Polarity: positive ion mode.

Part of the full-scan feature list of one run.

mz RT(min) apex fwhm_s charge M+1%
211.444 7.40 8.1e0 12 - -
111.527 7.40 7.1e0 3 - -
146.970 7.40 6.1e0 7 - -
270.880 7.40 5.1e0 6 - -
187.937 7.41 2.3e1 14 - -
306.913 7.43 1.2e1 6 - -
100.366 7.43 5.3e0 7 - -
243.895 7.45 1.5e1 8 - -
184.941 7.46 2.1e1 17 - -
260.905 7.46 1.0e1 10 - -
153.136 7.46 1.0e1 19 - -
196.006 7.46 6.1e0 17 - -
100.967 7.48 2.0e1 11 - -
181.935 7.48 1.7e1 16 - -
171.157 7.48 1.2e1 12 - -
219.186 7.48 1.0e1 7 - -
256.935 7.48 3.8e0 8 - -
185.938 7.50 1.8e1 11 - -
189.935 7.50 1.4e1 8 - -
100.070 7.50 1.1e1 6 - -
231.067 7.50 7.6e0 7 - -
102.017 7.52 9.1e0 17 - -
174.973 7.52 7.1e0 7 - -
124.966 7.53 1.4e1 24 - -
109.518 7.53 8.1e0 9 - -
187.990 7.53 5.1e0 6 - -
112.025 7.55 1.5e1 7 - -
281.068 7.55 1.2e1 8 - -
187.934 7.57 2.3e1 14 - -
112.968 7.57 2.1e1 14 - -
153.972 7.57 1.3e1 7 - -
391.304 7.58 8.1e0 5 - -
101.624 7.58 4.1e0 7 - -
243.896 7.60 1.8e1 11 - -
236.951 7.62 9.6e0 14 - -
112.523 7.62 7.1e0 8 - -
113.026 7.62 7.1e0 9 - -
182.972 7.64 1.9e1 7 - -
189.942 7.64 1.4e1 11 - -
149.945 7.64 1.3e1 11 - -
184.936 7.65 1.9e1 26 - -
119.965 7.65 1.4e1 9 - -
241.896 7.65 8.1e0 8 - -
101.080 7.65 6.3e0 12 - -
149.997 7.65 6.1e0 11 - -
186.006 7.67 7.7e0 7 - -
285.929 7.67 3.0e0 6 - -
250.875 7.69 7.1e0 20 - -
114.974 7.70 2.5e1 17 - -
100.965 7.70 1.9e1 14 - -
100.470 7.70 7.1e0 10 - -
181.940 7.72 1.6e1 7 - -
153.968 7.72 1.5e1 5 - -
186.001 7.74 1.1e1 9 - -
187.938 7.75 2.7e1 19 - -
271.098 7.77 1.2e1 9 - -
153.135 7.77 1.2e1 10 - -
159.974 7.77 1.1e1 14 - -
219.190 7.79 1.2e1 14 - -
155.977 7.79 9.1e0 15 - -
133.946 7.79 8.1e0 5 - -
183.939 7.81 1.3e1 13 - -
161.980 7.81 8.1e0 10 - -
100.360 7.81 4.1e0 7 - -
112.965 7.82 2.1e1 21 - -
109.976 7.82 1.2e1 27 - -
211.444 7.82 7.1e0 14 - -
144.974 7.84 7.7e0 7 - -
181.935 7.86 2.1e1 9 - -
103.969 7.87 1.0e1 14 - -
102.516 7.87 1.0e1 8 - -
184.934 7.89 1.9e1 9 - -
165.997 7.89 8.1e0 6 - -
102.097 7.91 5.1e0 8 - -
185.934 7.92 2.1e1 26 - -
297.100 7.94 2.0e1 6 - -
155.981 7.94 1.1e1 6 - -
171.153 7.94 7.1e0 13 - -
100.553 7.94 3.0e0 9 - -
124.964 7.96 9.1e0 7 - -
118.968 7.99 1.2e1 7 - -
154.975 8.01 2.1e1 12 - -
188.991 8.01 7.1e0 10 - -
100.227 8.01 5.1e0 11 - -
435.783 8.01 3.0e0 10 - -
159.976 8.03 1.7e1 7 - -
124.968 8.03 1.2e1 4 - -
156.977 8.03 9.1e0 8 - -
135.977 8.04 1.8e1 4 - -
126.973 8.04 1.3e1 22 - -
298.108 8.04 5.1e0 4 - -
100.966 8.06 1.8e1 7 - -
130.972 8.06 1.7e1 7 - -
183.929 8.06 9.1e0 5 - -
127.973 8.06 6.1e0 8 - -
102.956 8.06 5.1e0 6 - -
155.016 8.09 7.1e0 9 - -
113.022 8.11 5.1e0 9 - -
313.920 8.13 1.1e1 8 - -
187.935 8.15 2.7e1 16 - -
147.944 8.15 1.8e1 9 - -
257.869 8.15 7.1e0 10 - -
241.900 8.16 1.4e1 8 - -
272.904 8.16 8.5e0 11 - -
202.440 8.16 6.1e0 8 - -
109.522 8.16 5.1e0 9 - -
119.969 8.18 2.1e1 12 - -
143.000 8.18 1.8e1 21 - -
126.977 8.18 1.1e1 11 - -
114.959 8.18 9.1e0 6 - -
130.976 8.20 2.3e1 30 - -
149.030 8.20 1.4e1 9 - -
211.444 8.20 9.1e0 9 - -
153.971 8.21 1.3e1 6 - -
117.939 8.21 1.2e1 10 - -
252.870 8.21 1.1e1 15 - -
142.967 8.21 1.0e1 11 - -
101.076 8.21 9.3e0 11 - -
195.927 8.21 9.1e0 6 - -
161.982 8.21 5.1e0 8 - -
181.939 8.23 2.0e1 18 - -
159.977 8.25 8.1e0 7 - -
252.877 8.25 7.1e0 9 - -
221.092 8.25 7.1e0 7 - -
133.941 8.25 4.1e0 9 - -
183.936 8.26 1.0e1 6 - -
100.370 8.28 1.0e1 13 - -
106.524 8.28 4.1e0 14 - -
267.918 8.30 1.4e1 10 - -
110.983 8.32 1.5e1 15 - -
245.897 8.32 1.1e1 13 - -
114.978 8.33 2.2e1 13 - -
301.876 8.33 1.1e1 12 - -
159.973 8.35 1.2e1 13 - -
124.967 8.37 1.5e1 23 - -
102.513 8.38 1.5e1 9 - -
109.518 8.38 5.5e0 5 - -
153.971 8.40 1.9e1 15 - -
153.134 8.40 1.0e1 17 - -
189.937 8.42 1.5e1 17 - -
298.878 8.43 1.1e1 7 - -
254.870 8.43 5.5e0 11 - -
119.967 8.45 1.7e1 10 - -
391.310 8.45 1.6e1 7 - -
183.934 8.45 1.4e1 13 - -
244.898 8.45 7.7e0 11 - -
146.068 8.45 4.1e0 8 - -
108.917 8.45 3.9e0 8 - -
101.741 8.45 3.0e0 10 - -
243.896 8.47 2.3e1 10 - -
116.971 8.47 9.8e0 5 - -
266.914 8.47 9.1e0 11 - -
155.013 8.47 6.8e0 5 - -
181.132 8.50 2.1e1 11 - -
241.899 8.50 1.5e1 20 - -
112.965 8.52 1.9e1 14 - -
158.017 8.52 1.3e1 11 - -
159.973 8.52 1.2e1 13 - -
131.979 8.52 5.1e0 13 - -
223.081 8.54 1.4e1 16 - -
149.948 8.54 1.3e1 6 - -
111.982 8.54 9.1e0 6 - -
181.939 8.55 1.7e1 27 - -
241.904 8.55 1.5e1 6 - -
281.066 8.60 1.1e1 26 - -
118.967 8.60 1.1e1 18 - -
112.524 8.60 6.1e0 14 - -
127.977 8.60 5.1e0 11 - -
182.974 8.62 2.2e1 17 - -
153.968 8.62 2.1e1 11 - -
100.375 8.62 6.1e0 12 - -
101.464 8.62 4.1e0 6 - -
130.973 8.64 1.5e1 8 - -
153.143 8.64 8.1e0 19 - -
154.975 8.66 2.5e1 15 - -
295.908 8.67 9.1e0 9 - -
171.159 8.67 7.2e0 11 - -
183.936 8.69 1.4e1 16 - -
128.042 8.69 6.1e0 10 - -
111.527 8.71 1.3e1 7 - -
260.904 8.71 6.9e0 9 - -
108.970 8.74 2.0e1 45 - -
159.978 8.74 7.1e0 17 - -
184.935 8.76 2.0e1 16 - -
252.877 8.76 1.1e1 9 - -
244.900 8.76 8.1e0 7 - -
103.969 8.76 7.1e0 14 - -
189.940 8.77 1.4e1 20 - -
171.156 8.77 8.1e0 7 - -
174.966 8.77 6.1e0 4 - -
160.962 8.77 4.1e0 7 - -
158.008 8.79 1.4e1 12 - -
149.945 8.81 1.2e1 4 - -
149.036 8.81 9.1e0 6 - -
133.942 8.81 6.1e0 7 - -
283.867 8.83 4.1e0 12 - -
123.978 8.83 3.0e0 11 - -
114.977 8.84 2.1e1 8 - -
108.968 8.84 2.0e1 16 - -
128.962 8.84 1.8e1 5 - -
241.902 8.86 1.7e1 8 - -
153.970 8.86 1.3e1 14 - -
102.015 8.86 9.1e0 13 - -
151.991 8.88 4.1e0 11 - -
374.864 8.88 4.1e0 6 - -
119.966 8.91 1.8e1 26 - -
111.977 8.91 5.1e0 6 - -
185.996 8.93 1.2e1 9 - -
245.895 8.93 1.1e1 9 - -
211.443 8.93 9.1e0 7 - -
153.132 8.93 8.9e0 11 - -
297.103 8.94 1.5e1 17 - -
126.976 8.94 1.2e1 18 - -
125.972 8.96 2.5e1 6 - -
186.934 8.96 1.3e1 16 - -
224.008 8.96 9.1e0 14 - -
135.982 8.98 2.1e1 16 - -
112.962 8.98 1.6e1 5 - -
183.936 8.98 1.5e1 7 - -
109.519 8.98 6.1e0 20 - -
131.981 8.98 4.1e0 8 - -
116.976 9.00 1.5e1 9 - -
252.878 9.00 1.0e1 6 - -
301.880 9.00 7.5e0 5 - -
114.973 9.01 2.3e1 38 - -
143.000 9.01 2.0e1 7 - -
179.077 9.01 9.1e0 5 - -
155.013 9.01 6.4e0 6 - -
182.970 9.03 2.3e1 8 - -
179.004 9.03 1.7e1 15 - -
113.020 9.03 1.4e1 7 - -
101.076 9.08 1.2e1 20 - -
415.158 9.10 2.6e1 6 - -
263.109 9.10 1.4e1 7 - -
158.014 9.10 1.3e1 16 - -
149.033 9.10 1.2e1 6 - -
153.137 9.10 8.1e0 6 - -
440.115 9.10 8.1e0 7 - -
100.158 9.10 4.1e0 15 - -
114.979 9.11 1.7e1 8 - -
147.961 9.11 1.5e1 10 - -
513.101 9.11 1.3e1 8 - -
124.968 9.11 1.3e1 16 - -
250.875 9.11 9.1e0 5 - -
239.016 9.11 9.1e0 4 - -
282.123 9.11 6.7e0 8 - -
101.974 9.13 2.7e1 11 - -
154.975 9.13 2.4e1 6 - -
189.939 9.13 1.2e1 19 - -
128.959 9.15 2.1e1 18 - -
135.979 9.15 1.9e1 19 - -
297.103 9.15 1.4e1 15 - -
102.972 9.15 8.1e0 8 - -
185.935 9.17 1.6e1 6 - -
202.997 9.18 2.6e1 13 - -
100.964 9.18 2.3e1 61 - -
153.968 9.18 1.4e1 13 - -
106.079 9.18 1.4e1 8 - -
129.060 9.18 6.1e0 9 - -
425.165 9.20 2.2e1 10 - -
295.092 9.20 1.9e1 4 - -
102.096 9.20 1.5e1 10 - -
487.274 9.20 1.3e1 9 - -
174.979 9.20 1.2e1 14 - -
488.132 9.20 1.2e1 5 - -
244.898 9.20 9.1e0 9 - -
608.259 9.20 8.6e0 10 - -
482.129 9.22 2.4e1 8 - -
471.277 9.23 2.7e1 7 - -
251.036 9.23 2.1e1 9 - -
184.936 9.23 1.8e1 12 - -
147.076 9.23 1.7e1 10 - -
370.190 9.23 1.6e1 6 - -
356.121 9.23 1.5e1 5 - -
513.089 9.23 1.3e1 9 - -
153.973 9.23 1.3e1 9 - -
514.084 9.23 1.1e1 7 - -
237.026 9.25 2.8e1 8 - -
487.130 9.25 2.7e1 11 - -
122.073 9.25 2.1e1 17 - -
388.500 9.25 1.2e1 6 - -
430.237 9.25 1.2e1 7 - -
116.976 9.27 1.5e1 16 - -
121.962 9.27 7.1e0 8 - -
142.967 9.28 9.1e0 6 - -
243.897 9.32 2.3e1 29 - -
189.944 9.32 1.2e1 8 - -
135.979 9.34 2.0e1 22 - -
109.975 9.34 1.6e1 24 - -
241.901 9.34 1.3e1 11 - -
102.514 9.34 1.2e1 21 - -
101.941 9.34 6.1e0 6 - -
182.975 9.35 2.8e1 10 - -
125.974 9.35 2.3e1 32 - -
181.938 9.35 2.0e1 9 - -
153.971 9.35 1.8e1 5 - -
158.013 9.35 1.5e1 13 - -
223.078 9.35 4.4e0 7 - -
179.002 9.37 1.8e1 43 - -
128.962 9.37 1.4e1 20 - -
293.898 9.37 1.1e1 11 - -
391.304 9.37 1.0e1 24 - -
112.964 9.39 2.2e1 14 - -
272.891 9.39 7.1e0 5 - -
254.868 9.39 4.1e0 6 - -
281.070 9.40 7.4e0 8 - -
108.914 9.40 6.1e0 5 - -
109.523 9.40 3.0e0 5 - -
223.071 9.42 6.1e0 7 - -
289.872 9.42 6.1e0 8 - -
100.373 9.44 9.7e0 6 - -
186.935 9.45 1.1e1 11 - -
179.088 9.47 5.1e0 8 - -
118.968 9.49 1.0e1 8 - -
100.191 9.49 9.4e0 5 - -
211.941 9.49 4.1e0 7 - -
243.900 9.51 2.2e1 8 - -
142.998 9.51 2.0e1 7 - -
155.972 9.51 4.1e0 6 - -
154.976 9.52 2.3e1 11 - -
102.512 9.52 1.1e1 15 - -
147.942 9.52 1.1e1 13 - -
281.063 9.52 7.1e0 5 - -
111.527 9.54 1.8e1 9 - -
267.913 9.54 1.0e1 7 - -
112.524 9.54 1.0e1 13 - -
101.395 9.54 5.1e0 9 - -
112.967 9.57 1.7e1 14 - -
302.875 9.57 1.2e1 10 - -
306.902 9.59 1.0e1 8 - -
153.971 9.61 1.5e1 10 - -
244.904 9.62 7.0e0 9 - -
268.918 9.62 6.1e0 11 - -
440.775 9.62 5.1e0 9 - -
106.920 9.62 3.0e0 10 - -
100.968 9.64 2.0e1 8 - -
102.516 9.64 1.3e1 22 - -
116.976 9.64 1.2e1 8 - -
297.876 9.64 8.1e0 5 - -
109.519 9.64 6.1e0 15 - -
114.977 9.68 2.2e1 7 - -
142.996 9.68 2.1e1 11 - -
260.910 9.68 8.1e0 8 - -
103.973 9.69 1.0e1 12 - -
174.969 9.69 9.5e0 6 - -
159.971 9.69 8.5e0 19 - -
108.971 9.71 1.6e1 14 - -
186.005 9.71 7.1e0 10 - -
154.977 9.73 2.8e1 35 - -
135.982 9.73 1.9e1 21 - -
144.970 9.73 1.0e1 10 - -
306.914 9.73 8.4e0 12 - -
301.884 9.73 7.1e0 10 - -
113.018 9.73 5.1e0 10 - -
176.968 9.73 4.1e0 7 - -
187.941 9.74 2.1e1 7 - -
110.984 9.74 9.7e0 3 - -
118.968 9.74 9.1e0 10 - -
102.511 9.74 6.1e0 8 - -
102.017 9.74 6.1e0 14 - -
179.076 9.74 5.1e0 6 - -
100.346 9.74 3.0e0 8 - -
245.897 9.76 1.6e1 24 - -
119.964 9.78 1.5e1 10 - -
108.521 9.78 1.2e1 7 - -
293.899 9.79 7.1e0 6 - -
244.903 9.79 7.0e0 5 - -
304.867 9.79 6.1e0 8 - -
100.963 9.81 2.0e1 12 - -
103.970 9.83 9.3e0 10 - -
181.936 9.85 2.2e1 40 - -
297.104 9.85 1.2e1 4 - -
211.442 9.85 7.1e0 18 - -
125.976 9.86 2.7e1 5 - -
109.977 9.86 1.6e1 13 - -
108.970 9.86 1.4e1 52 - -
313.919 9.86 1.4e1 18 - -
113.022 9.86 7.9e0 15 - -
128.957 9.88 2.0e1 11 - -
111.527 9.88 1.0e1 7 - -
184.935 9.90 2.2e1 33 - -
284.923 9.90 7.1e0 11 - -
133.940 9.90 7.1e0 23 - -
135.931 9.90 5.1e0 9 - -
195.925 9.91 4.1e0 10 - -
256.247 9.91 4.1e0 9 - -
158.015 9.93 1.4e1 7 - -
201.987 9.93 6.1e0 10 - -
119.968 9.95 2.1e1 18 - -
189.938 9.95 1.5e1 20 - -
242.893 9.95 8.1e0 8 - -
188.013 9.95 5.1e0 9 - -
153.137 9.96 1.8e1 12 - -
125.974 9.98 2.5e1 32 - -
153.970 9.98 1.1e1 14 - -
441.771 9.98 6.1e0 13 - -
179.004 10.00 1.5e1 9 - -
112.964 10.02 1.8e1 13 - -
130.976 10.02 1.4e1 15 - -
118.971 10.02 8.9e0 13 - -
